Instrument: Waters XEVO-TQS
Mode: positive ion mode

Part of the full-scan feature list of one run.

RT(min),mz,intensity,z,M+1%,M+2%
9.59,534.263,2.6e7,-,-,-
9.59,534.327,2.5e7,-,-,-
9.59,277.026,2.3e7,-,-,-
9.59,278.882,1.9e7,-,-,-
9.59,94.676,1.8e7,-,-,-
9.59,214.173,1.7e7,-,-,-
9.59,146.968,1.7e7,-,-,-
9.59,134.743,1.5e7,-,-,-
9.59,534.519,1.5e7,-,-,-
9.59,180.762,1.3e7,-,-,-
9.59,240.863,1.2e7,-,-,-
9.59,695.236,1.2e7,-,-,-
9.59,163.097,1.2e7,-,-,-
9.61,675.330,1.2e8,-,-,-
9.61,533.687,2.4e7,-,-,-
9.61,205.020,2.2e7,-,-,-
9.61,533.623,2.0e7,-,-,-
9.61,279.010,2.0e7,-,-,-
9.61,676.546,1.9e7,-,-,-
9.61,213.917,1.8e7,-,-,-
9.61,676.610,1.6e7,-,-,-
9.61,109.141,1.5e7,-,-,-
9.61,123.158,1.4e7,-,-,-
9.61,118.357,1.3e7,-,-,-
9.61,279.330,1.3e7,-,-,-
9.61,534.647,1.3e7,-,-,-
9.61,122.710,1.2e7,-,-,-
9.61,124.886,1.2e7,-,-,-
9.61,146.520,1.1e7,-,-,-
9.62,676.226,3.3e7,-,-,-
9.62,534.007,2.9e7,-,-,-
9.62,533.879,2.8e7,-,-,-
9.62,534.135,2.7e7,-,-,-
9.62,534.199,2.7e7,-,-,-
9.62,533.751,2.7e7,-,-,-
9.62,533.815,2.6e7,-,-,-
9.62,676.482,2.4e7,-,-,-
9.62,534.391,2.1e7,-,-,-
9.62,534.455,1.8e7,-,-,-
9.62,97.108,1.8e7,-,-,-
